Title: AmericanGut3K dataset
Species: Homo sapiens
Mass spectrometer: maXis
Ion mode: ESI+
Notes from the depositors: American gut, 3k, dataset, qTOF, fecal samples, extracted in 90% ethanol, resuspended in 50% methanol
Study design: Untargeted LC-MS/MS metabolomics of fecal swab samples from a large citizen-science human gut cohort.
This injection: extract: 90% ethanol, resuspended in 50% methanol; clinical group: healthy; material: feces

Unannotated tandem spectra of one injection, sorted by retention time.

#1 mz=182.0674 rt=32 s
M/Z	I
165.0549	1.000
136.0751	0.970
159.9655	0.291
147.0426	0.205
119.0482	0.141
123.0430	0.114
141.9566	0.100
113.9636	0.096
157.9764	0.096
137.0776	0.088
163.0485	0.080
164.9459	0.066
175.9854	0.058
177.9816	0.056
118.0599	0.048
124.0399	0.046
153.0299	0.042

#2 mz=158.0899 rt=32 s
M/Z	I
158.0921	1.000
112.0879	0.296
142.1227	0.102
97.9700	0.096
106.9929	0.078
139.0481	0.078
146.9619	0.078
130.9819	0.054

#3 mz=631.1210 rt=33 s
M/Z	I
175.0222	1.000
327.0562	0.512
193.0335	0.214
176.0315	0.090
328.0252	0.058
211.9851	0.056
479.0925	0.050
415.1380	0.047
153.0389	0.044
176.0580	0.044
113.0582	0.043
326.8923	0.043
623.0182	0.043
154.0812	0.041
491.1032	0.041
378.4225	0.040
603.0194	0.039
261.0258	0.037

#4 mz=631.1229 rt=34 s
M/Z	I
175.0211	1.000
327.0547	0.578
328.0598	0.151
193.0329	0.125
435.0583	0.115
153.0412	0.105
301.0220	0.092
384.0542	0.079
309.0132	0.074
306.0154	0.072
387.0594	0.072
176.0217	0.069
248.0437	0.069
222.9134	0.064
433.2385	0.064
491.5404	0.061
304.9917	0.059
411.9714	0.059

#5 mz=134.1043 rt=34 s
M/Z	I
87.0985	1.000
86.0945	0.361
132.1041	0.057
134.1075	0.043
86.8980	0.023
87.1211	0.021
129.0331	0.021
100.0276	0.018
125.0007	0.012

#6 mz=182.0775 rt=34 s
M/Z	I
136.0735	1.000
165.0549	0.611
97.9676	0.272
159.9650	0.194
141.9587	0.180
157.9697	0.137
123.0402	0.128
119.0489	0.097
109.0619	0.085
96.9808	0.081
166.0542	0.076
91.0523	0.073
95.0471	0.069
137.0802	0.066
163.1096	0.064
113.9621	0.062
155.9693	0.062
177.9685	0.062

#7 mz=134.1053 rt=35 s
M/Z	I
87.0988	1.000
86.0955	0.446
134.1067	0.103
132.1001	0.055
88.1026	0.052
97.0272	0.026
124.9951	0.018
116.0691	0.015

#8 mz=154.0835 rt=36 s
M/Z	I
110.0322	1.000
136.0154	0.842
154.0837	0.408
135.0263	0.200
120.0427	0.175

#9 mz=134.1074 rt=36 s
M/Z	I
87.0983	1.000
86.0950	0.352
88.1011	0.039
119.0452	0.018
132.1005	0.018
122.0146	0.016

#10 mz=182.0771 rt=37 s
M/Z	I
136.0743	1.000
165.0518	0.995
123.0443	0.358
141.9591	0.330
159.9708	0.299
119.0484	0.286
97.9687	0.235
147.0416	0.128
111.9712	0.092
133.0534	0.090
138.0636	0.084
91.0552	0.077
113.9605	0.074
115.9787	0.074
159.9406	0.064
166.0598	0.064
137.0590	0.061
158.9741	0.054

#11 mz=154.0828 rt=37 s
M/Z	I
154.0821	1.000
110.0333	0.383
123.0429	0.322
110.0854	0.287
128.0415	0.244
113.0681	0.217
126.0517	0.191
136.0123	0.183
135.9415	0.165

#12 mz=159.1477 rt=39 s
M/Z	I
159.1474	1.000
86.0951	0.346
101.0562	0.188
86.0605	0.106
117.9437	0.088
88.9791	0.085
103.1211	0.073
106.9921	0.067
128.9479	0.067
142.9619	0.067
125.0000	0.061
131.9736	0.055
141.9565	0.055

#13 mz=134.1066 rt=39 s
M/Z	I
87.0991	1.000
86.0953	0.391
134.1035	0.112
88.0995	0.051
132.1041	0.043
118.0491	0.032
131.9811	0.018

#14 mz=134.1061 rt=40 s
M/Z	I
87.0982	1.000
86.0945	0.400
134.1053	0.164
114.8696	0.043
132.1013	0.028

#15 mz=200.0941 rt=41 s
M/Z	I
182.0834	1.000
158.9582	0.955
130.0836	0.621
90.0566	0.591
154.0961	0.561
153.9509	0.515
84.9578	0.500
171.0811	0.485
170.9615	0.455
138.0813	0.439
181.0537	0.439
125.0001	0.379
181.1033	0.379
163.0762	0.333
183.1178	0.333
156.0608	0.303
164.9957	0.303
146.9567	0.288

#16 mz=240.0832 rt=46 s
M/Z	I
240.0863	1.000
140.0326	0.187
195.1263	0.170
122.0209	0.153
206.0376	0.139
222.0216	0.119
89.0476	0.109
94.0275	0.105
221.1046	0.105
224.1351	0.099
112.0344	0.088
158.9627	0.088
149.1072	0.082
150.1016	0.082
165.0298	0.078
164.0638	0.075
205.0233	0.075
101.0546	0.071

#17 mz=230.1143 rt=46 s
M/Z	I
230.1127	1.000
187.9191	0.092
184.1028	0.081
212.0537	0.081
160.9674	0.078
175.0829	0.069
184.0771	0.069
159.1156	0.066
192.0159	0.064
111.0513	0.061
95.0840	0.058
180.0743	0.058

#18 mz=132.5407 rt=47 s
M/Z	I
86.0950	1.000
123.0093	0.178
87.0974	0.167
120.0266	0.167
112.0274	0.127
114.0895	0.123
88.0198	0.091
122.0171	0.087
104.0069	0.072

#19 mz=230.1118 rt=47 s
M/Z	I
230.1138	1.000
181.9536	0.094
212.7954	0.081
195.0718	0.073
111.0818	0.057
116.9613	0.057
207.0551	0.057
215.0575	0.057
185.0861	0.055
184.1039	0.047

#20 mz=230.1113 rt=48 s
M/Z	I
230.1135	1.000
184.1149	0.148
207.0656	0.101
183.9189	0.083
137.0733	0.073
163.0245	0.073
113.1032	0.065
186.9567	0.062
171.0611	0.060
223.9043	0.057
138.9834	0.047

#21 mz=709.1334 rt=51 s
M/Z	I
622.0327	1.000
88.1116	0.165
623.0482	0.128
705.9744	0.128
602.0350	0.095
685.9760	0.084
624.0360	0.078
311.2239	0.074
289.9493	0.063
706.4128	0.063
707.0065	0.063
309.9396	0.061
485.0412	0.061
558.0145	0.061
582.0087	0.061
256.8988	0.056
458.4322	0.056
538.8086	0.056

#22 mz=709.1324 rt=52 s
M/Z	I
622.0270	1.000
623.0433	0.281
705.9831	0.228
289.9418	0.094
88.1123	0.092
602.0405	0.085
331.9492	0.077
455.9893	0.072
290.9272	0.067
230.1382	0.063
243.9508	0.059
529.2208	0.059
622.1227	0.056
619.9867	0.052
89.1163	0.049
204.9733	0.047
373.9644	0.047
402.0285	0.047

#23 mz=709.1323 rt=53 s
M/Z	I
622.0256	1.000
623.0380	0.405
705.9813	0.188
88.1118	0.160
602.0396	0.149
539.9974	0.142
229.8158	0.096
413.9820	0.074
657.9885	0.070
351.9418	0.068
582.0078	0.067
706.9890	0.067
621.9076	0.065
621.9532	0.063
685.9837	0.061
268.9274	0.060
208.9896	0.058
477.9603	0.056

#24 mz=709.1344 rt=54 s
M/Z	I
622.0278	1.000
88.1108	0.267
623.0302	0.172
477.9854	0.080
602.0248	0.075
705.9847	0.065
226.9225	0.048
413.9642	0.048
569.5869	0.039
621.7850	0.039
329.9554	0.038
167.9353	0.037
514.9736	0.035
247.9339	0.033
479.7628	0.033
624.0389	0.033
490.1286	0.031
603.0229	0.031

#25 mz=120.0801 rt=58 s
M/Z	I
120.0799	1.000
103.0512	0.117

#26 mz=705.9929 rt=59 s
M/Z	I
622.0262	1.000
705.9874	0.183
623.0313	0.157
644.0135	0.156
558.0207	0.141
644.9977	0.125
602.0258	0.092
540.0140	0.077
274.9282	0.059
413.9793	0.058
248.9155	0.049
407.2300	0.042
227.2381	0.041
244.9248	0.041
247.9278	0.038
88.1121	0.036
252.9284	0.036
481.2698	0.036

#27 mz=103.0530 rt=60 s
M/Z	I
103.0529	1.000
95.0394	0.061

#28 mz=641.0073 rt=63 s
M/Z	I
641.0056	1.000
602.0267	0.420
417.9219	0.300
573.9170	0.280
588.9689	0.280
535.1070	0.260
569.3759	0.250
271.8356	0.240
399.7527	0.230
192.0223	0.220
328.8305	0.220
432.1602	0.220
331.2111	0.210
500.5130	0.210
391.0928	0.200
524.8788	0.200
351.1977	0.190
567.9828	0.170

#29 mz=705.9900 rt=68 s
M/Z	I
644.0101	1.000
705.9854	0.653
622.0334	0.301
645.0142	0.203
602.0101	0.195
433.9911	0.115
582.0175	0.100
413.0981	0.097
625.9231	0.092
332.0209	0.089
684.0882	0.089
88.1087	0.086
327.0682	0.083
453.3578	0.083
315.9455	0.077
441.2476	0.077
575.3180	0.075
594.2069	0.075

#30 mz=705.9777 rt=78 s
M/Z	I
644.0115	1.000
705.9750	0.370
645.0164	0.309
602.0170	0.173
622.0273	0.169
663.4532	0.091
191.9576	0.087
329.9612	0.084
373.9812	0.080
646.0158	0.068
88.1064	0.059
360.9039	0.056
618.9703	0.054
644.7867	0.054
347.9559	0.049
407.9897	0.049
604.0203	0.049
647.8159	0.049

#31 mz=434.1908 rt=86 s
M/Z	I
434.1867	1.000
169.0937	0.109
201.0782	0.104
398.3381	0.084
360.8365	0.081
234.0627	0.076
355.1845	0.071
368.8387	0.071
397.2063	0.071
256.1445	0.069
304.8317	0.069
215.0836	0.066
272.1419	0.066
390.2382	0.066
337.0107	0.058
339.0598	0.053
416.1815	0.053
323.1588	0.051

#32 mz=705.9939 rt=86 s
M/Z	I
644.0096	1.000
88.1091	0.179
645.0065	0.099
643.9308	0.087
546.8304	0.080
639.4803	0.076
423.0719	0.069
622.0273	0.069
587.8936	0.067
291.9393	0.064
542.9496	0.064
686.9860	0.062
563.0179	0.060
584.0419	0.057
87.0552	0.055
521.0024	0.055
406.0962	0.053
444.7290	0.050

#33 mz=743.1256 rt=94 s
M/Z	I
622.0295	1.000
369.9417	0.135
518.0269	0.123
475.9838	0.120
680.2433	0.108
371.9697	0.102
473.9317	0.093
455.9504	0.090
664.0595	0.090
685.9705	0.087
514.9684	0.084
596.8640	0.084
645.0241	0.084
717.9444	0.084
614.0162	0.081
695.9860	0.081
473.7378	0.075
268.9262	0.072

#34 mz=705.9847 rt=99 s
M/Z	I
644.0167	1.000
705.9788	0.395
645.0137	0.225
602.0140	0.118
622.0238	0.103
540.0309	0.066
455.9867	0.052
690.0141	0.052
192.8866	0.051
164.9611	0.048
339.2176	0.048
518.0148	0.043
521.1802	0.043
621.9828	0.043
644.1290	0.043
593.7651	0.041
435.9829	0.039
582.0099	0.039

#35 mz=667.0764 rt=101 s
M/Z	I
622.0311	1.000
624.0271	0.145
455.9956	0.130
171.9513	0.091
371.9735	0.086
393.9780	0.069
529.9442	0.069
572.1514	0.067
229.9190	0.064
623.0244	0.064
256.9417	0.062
297.9244	0.059
386.8323	0.059
530.7443	0.057
351.9576	0.054
381.9256	0.054
501.1258	0.054
289.9520	0.052

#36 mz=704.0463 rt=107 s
M/Z	I
644.0111	1.000
645.0178	0.152
161.9956	0.145
587.0352	0.128
511.2601	0.121
391.0371	0.118
529.5486	0.114
412.7347	0.111
582.0162	0.111
437.9818	0.104
517.6815	0.100
519.8361	0.097
438.9338	0.093
683.6922	0.093
171.9533	0.090
527.8881	0.086
472.7732	0.083
507.5005	0.083

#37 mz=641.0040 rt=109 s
M/Z	I
640.9989	1.000
288.9303	0.403
315.9558	0.377
497.7354	0.351
387.0929	0.312
358.7975	0.273
381.4632	0.273
421.8419	0.260
314.9171	0.247
220.0616	0.221
420.9779	0.208

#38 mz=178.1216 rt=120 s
M/Z	I
178.1203	1.000
119.0486	0.248
132.0082	0.050
130.9984	0.037
132.9517	0.037
91.0513	0.036
135.9424	0.034
170.9580	0.034
118.9160	0.033
121.0603	0.031

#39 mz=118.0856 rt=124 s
M/Z	I
118.0859	1.000
117.6858	0.136

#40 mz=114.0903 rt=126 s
M/Z	I
114.0896	1.000
90.9467	0.064
97.0615	0.037
103.9411	0.036
79.0485	0.031
100.9395	0.021

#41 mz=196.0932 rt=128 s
M/Z	I
196.0955	1.000
148.9927	0.093
190.9878	0.085
93.0648	0.083
133.0764	0.080
165.0033	0.080
180.9930	0.075
136.0724	0.060
161.1278	0.057
194.1072	0.047
163.0791	0.043

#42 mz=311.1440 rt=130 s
M/Z	I
165.0893	1.000
311.1480	0.482
219.1114	0.123
210.0458	0.118
238.1057	0.106
166.0915	0.095
101.0577	0.087
173.1054	0.087
292.1270	0.087
293.1469	0.087
97.0751	0.084
263.0274	0.084
309.1692	0.084
148.0608	0.078
266.0768	0.078
189.1133	0.076
161.0544	0.073
220.8765	0.073

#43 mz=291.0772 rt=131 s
M/Z	I
289.0883	1.000
221.0661	0.127
265.0992	0.114
163.0315	0.090
177.0407	0.090
247.0868	0.090
130.0661	0.083
185.0809	0.083
231.0316	0.079
175.0608	0.072
186.0762	0.068
197.0316	0.066
221.0943	0.066
218.0730	0.063
231.0608	0.063
272.1363	0.063
145.0872	0.061
209.0458	0.061

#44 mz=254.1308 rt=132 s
M/Z	I
103.0375	1.000
207.1206	0.664
133.0839	0.648
89.0581	0.600
239.1485	0.545
131.0685	0.440
87.0424	0.249
121.0842	0.181
147.0634	0.161
235.1195	0.137
163.0967	0.130
119.0697	0.112
134.0927	0.106
151.0936	0.077
177.1175	0.063
104.0449	0.059
103.0750	0.056
195.1224	0.044

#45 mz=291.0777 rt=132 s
M/Z	I
289.0887	1.000
291.0797	0.490
231.0822	0.102
177.0411	0.091
251.0820	0.052
169.0378	0.041
129.0671	0.039
289.0366	0.026
181.0451	0.023
105.9912	0.023
207.0558	0.022
271.0747	0.021
133.0194	0.020
195.0534	0.020
247.1410	0.020
289.2164	0.020
130.0353	0.019
133.0658	0.019

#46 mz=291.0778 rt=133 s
M/Z	I
289.0881	1.000
231.0830	0.057
232.0916	0.052
265.0971	0.040
221.0783	0.027
177.0469	0.026
251.0783	0.024
133.0163	0.022
145.0629	0.017
200.1997	0.017
233.0694	0.017
253.0742	0.017
115.8546	0.015
95.0619	0.015
254.0990	0.014
273.1226	0.014
172.0605	0.014
179.7913	0.014

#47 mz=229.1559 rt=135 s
M/Z	I
116.0707	1.000
229.1562	0.901
86.0945	0.444
204.9619	0.133
84.0793	0.123
164.1082	0.116
157.8847	0.077
167.1054	0.074
174.0961	0.069
209.0362	0.069
132.1009	0.064
222.0574	0.064
200.1064	0.062
178.9653	0.057
119.0140	0.054
112.0871	0.052
208.9554	0.052
212.0174	0.052

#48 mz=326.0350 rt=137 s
M/Z	I
326.0355	1.000
182.0800	0.583
164.0696	0.564
233.0350	0.224
246.0438	0.196
308.0334	0.196
261.0295	0.189
279.9963	0.183
260.0193	0.163
280.9972	0.160
183.1153	0.154
188.0141	0.147
246.2510	0.144
306.1054	0.144
317.1260	0.122
117.0202	0.109
142.0596	0.106
311.1336	0.106

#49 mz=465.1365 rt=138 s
M/Z	I
465.1360	1.000
463.2482	0.248
259.0952	0.204
298.1767	0.180
287.1465	0.167
326.0526	0.160
223.1532	0.136
87.0457	0.126
318.0529	0.126
319.7412	0.105
370.7979	0.105
443.8303	0.105
462.1858	0.105
462.5529	0.105
145.0687	0.095
184.1097	0.095
280.0169	0.095
377.1250	0.092

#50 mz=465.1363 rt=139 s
M/Z	I
465.1403	1.000
177.0575	0.119
251.1212	0.119
371.1762	0.109
149.1189	0.102
239.0870	0.102
421.0552	0.099
216.0414	0.096
235.0602	0.096
445.1228	0.096
137.0308	0.092
283.1159	0.092
463.1790	0.092
179.0376	0.086
224.0909	0.086
225.0386	0.086
232.9263	0.086
244.0284	0.086

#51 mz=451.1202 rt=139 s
M/Z	I
451.1164	1.000
147.1138	0.226
448.2097	0.145
223.0699	0.135
282.0287	0.135
269.9879	0.114
410.0520	0.111
245.0659	0.108
449.1976	0.105
142.9410	0.090
209.1062	0.090
252.1136	0.090
340.1322	0.090
130.0807	0.087
191.1070	0.087
288.9299	0.087
365.1409	0.087
174.0537	0.081

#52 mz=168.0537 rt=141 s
M/Z	I
168.0531	1.000
126.0436	0.085
148.0565	0.079
84.9597	0.074
139.0516	0.069
155.0507	0.060
143.9953	0.052
146.0400	0.050
135.0480	0.034
159.0432	0.033
114.9667	0.026
89.0621	0.026
117.9319	0.025
162.0059	0.023
151.0225	0.021
85.9562	0.019
91.0212	0.019

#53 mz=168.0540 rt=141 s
M/Z	I
168.0541	1.000
148.0577	0.187
139.0503	0.106
163.0275	0.062
126.0416	0.059
135.0494	0.048
117.0357	0.043
113.0358	0.031
164.0860	0.023
153.9867	0.021
151.0258	0.018
142.9648	0.016
102.9731	0.015
136.9533	0.013
123.0462	0.012
164.0297	0.012
84.9590	0.011
151.0952	0.011

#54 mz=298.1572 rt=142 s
M/Z	I
103.0375	1.000
89.0580	0.876
133.0848	0.683
177.1100	0.477
131.0692	0.300
87.0438	0.251
251.1486	0.243
175.0951	0.224
283.1734	0.206
191.0895	0.194
147.0651	0.175
163.0945	0.149
269.1594	0.119
165.1112	0.081
279.1455	0.075
178.1134	0.072
298.1573	0.053
104.0419	0.046

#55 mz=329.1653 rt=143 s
M/Z	I
103.0380	1.000
265.1265	0.985
311.1332	0.755
191.0907	0.271
266.1319	0.193
103.0744	0.179
147.0642	0.159
235.1153	0.149
163.0950	0.143
312.1340	0.105
87.0427	0.086
209.1011	0.080
207.1215	0.064
133.0841	0.046
119.0708	0.043
89.0587	0.037
104.0391	0.031
131.0704	0.031

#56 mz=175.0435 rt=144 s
M/Z	I
175.0421	1.000
155.0465	0.416
146.0383	0.238
132.1015	0.141
133.0319	0.129
86.0946	0.101
126.0365	0.068
156.0472	0.044
127.0167	0.041
143.0300	0.041
152.9012	0.041
120.0264	0.039
129.0938	0.039
116.9734	0.037
163.0262	0.034
133.9273	0.031
156.9727	0.031
157.0632	0.031

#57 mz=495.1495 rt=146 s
M/Z	I
495.1437	1.000
324.1613	0.106
427.0707	0.101
237.0877	0.099
259.0498	0.099
474.2181	0.096
121.1017	0.081
247.1360	0.081
440.0717	0.074
452.9579	0.072
175.0542	0.069
207.1133	0.069
376.2052	0.069
330.1396	0.067
381.2033	0.064
113.9693	0.062
432.1326	0.062
127.0827	0.059

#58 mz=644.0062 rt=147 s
M/Z	I
644.0131	1.000
602.0468	0.183
459.0036	0.167
575.8845	0.163
641.0087	0.153
223.1229	0.140
153.1306	0.130
360.9885	0.113
604.0226	0.113
385.0212	0.107
244.9274	0.103
231.1136	0.100
261.9818	0.100
412.8257	0.100
522.0035	0.100
597.1196	0.100
439.0595	0.097
209.0057	0.093

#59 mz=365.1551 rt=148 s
M/Z	I
363.1618	1.000
365.1544	0.455
305.1570	0.142
346.1705	0.049
306.1552	0.037
332.0400	0.026
172.0579	0.019
331.0574	0.019
347.0734	0.019
223.1365	0.018
300.9352	0.018
363.0883	0.018
115.0079	0.017
340.1819	0.016
158.1153	0.015
159.0914	0.015
179.0468	0.015
328.1540	0.014

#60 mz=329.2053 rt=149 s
M/Z	I
133.0848	1.000
327.2015	0.729
89.0583	0.726
177.1113	0.273
134.0884	0.082
239.1474	0.074
221.1355	0.072
178.1114	0.062
283.1743	0.060
151.0960	0.036
107.0689	0.032
90.0612	0.026
87.0437	0.023
309.1880	0.020
131.0676	0.018
284.1782	0.017
196.1215	0.015
327.0879	0.015

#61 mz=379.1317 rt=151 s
M/Z	I
377.1408	1.000
319.1357	0.185
379.1341	0.146
320.1381	0.028
261.1292	0.014
277.0956	0.012
207.0540	0.012

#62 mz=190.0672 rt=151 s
M/Z	I
190.0669	1.000
161.0650	0.234
139.0504	0.149
168.0547	0.062
148.0562	0.044
163.0251	0.023
135.0479	0.022
118.9999	0.020
135.0613	0.018
172.1086	0.017
156.0481	0.015
177.0104	0.015
177.0586	0.014
162.0609	0.012
95.0212	0.012
126.0339	0.012
126.9464	0.012
145.0193	0.012

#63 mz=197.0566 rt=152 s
M/Z	I
197.0565	1.000
168.0527	0.353
146.0411	0.129
139.0502	0.097
126.0415	0.054
148.0566	0.046
155.0449	0.046
117.0386	0.030
112.8421	0.025
159.0272	0.020
145.9489	0.020
144.0275	0.019
135.0421	0.018
169.0563	0.017
156.0493	0.016
142.0353	0.015
154.0291	0.015
154.9418	0.015

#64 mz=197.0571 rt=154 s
M/Z	I
197.0544	1.000
168.0546	0.333
155.0487	0.136
189.0407	0.113
146.0431	0.095
135.0463	0.092
137.0403	0.057
133.0242	0.052
159.0447	0.052
154.9370	0.048
158.9945	0.048
81.0693	0.041
174.9744	0.038
88.9879	0.035
123.1152	0.033
172.9771	0.032
139.0515	0.029

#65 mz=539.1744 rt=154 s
M/Z	I
539.1755	1.000
419.2300	0.149
414.2174	0.117
442.5001	0.094
429.0789	0.090
147.1127	0.087
439.2423	0.087
197.0052	0.080
437.2432	0.080
437.1420	0.076
490.2107	0.076
243.0887	0.067
245.8853	0.067
436.8966	0.064
479.1220	0.064
479.0858	0.060
417.2163	0.057
165.0643	0.053

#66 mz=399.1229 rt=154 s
M/Z	I
399.1279	1.000
341.1183	0.233
377.0111	0.163
115.9598	0.149
397.2023	0.124
356.9794	0.115
397.1613	0.115
288.9405	0.104
358.9879	0.098
351.0930	0.096
281.1426	0.093
379.1239	0.093
144.1013	0.090
191.0266	0.090
356.2708	0.079
366.0001	0.073
141.9554	0.070
258.9899	0.070

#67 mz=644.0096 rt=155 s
M/Z	I
644.0153	1.000
602.0193	0.311
640.9998	0.251
517.5848	0.107
267.0661	0.104
558.6357	0.104
641.4982	0.104
461.1124	0.101
499.5387	0.101
553.9556	0.101
539.3767	0.098
292.8621	0.095
290.0066	0.086
386.0909	0.086
500.2888	0.086
471.0731	0.084
640.3685	0.081
491.0941	0.078

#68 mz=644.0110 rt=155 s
M/Z	I
644.0087	1.000
641.0078	0.355
602.0121	0.148
182.9071	0.142
637.9820	0.126
339.0120	0.123
641.5894	0.123
232.1231	0.108
304.1439	0.105
270.8303	0.102
369.1828	0.102
577.5339	0.102
328.1110	0.099
541.4557	0.099
291.9132	0.096
602.0466	0.096
343.0999	0.090
554.2098	0.087

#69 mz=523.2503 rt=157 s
M/Z	I
523.2506	1.000
153.0323	0.275
241.0832	0.174
109.0032	0.156
451.4037	0.122
393.2037	0.119
317.0460	0.104
154.0302	0.093
294.1052	0.090
399.9299	0.087
177.1219	0.084
257.9393	0.084
308.0990	0.084
420.9469	0.081
439.0725	0.081
490.0315	0.081
493.0639	0.081
99.9854	0.078

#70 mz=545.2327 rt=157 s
M/Z	I
545.2359	1.000
423.0145	0.113
527.2175	0.087
156.1029	0.076
319.0655	0.076
374.1847	0.076
331.1730	0.074
437.2372	0.067
486.2616	0.067
424.9911	0.065
279.2296	0.063
305.1346	0.063
389.1637	0.063
459.0145	0.063
488.8208	0.061
513.2288	0.061
529.1784	0.061
529.2774	0.061

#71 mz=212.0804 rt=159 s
M/Z	I
212.0802	1.000
183.0773	0.236
161.0644	0.140
139.0523	0.111
168.0538	0.051
190.0650	0.044
148.0562	0.043
126.0419	0.043
146.0398	0.040
145.0178	0.035
152.0581	0.028
207.0476	0.021
163.0277	0.019
174.0751	0.018
184.0770	0.015
116.9802	0.014
126.0945	0.013
189.0478	0.012

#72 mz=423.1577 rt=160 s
M/Z	I
421.1670	1.000
423.1595	0.188
363.1625	0.164
364.1632	0.023
305.1562	0.023
233.0693	0.010

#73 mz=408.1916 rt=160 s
M/Z	I
408.1918	1.000
349.1829	0.514
350.1855	0.083

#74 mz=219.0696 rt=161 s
M/Z	I
219.0699	1.000
190.0674	0.253
168.0536	0.250
161.0647	0.209
146.0408	0.132
181.0614	0.109
155.0460	0.069
139.0505	0.066
126.0400	0.056
159.0473	0.027
148.0577	0.026
202.9662	0.020
116.0222	0.015
127.0117	0.015
108.0149	0.013
84.9627	0.012
149.0176	0.011
163.0885	0.011
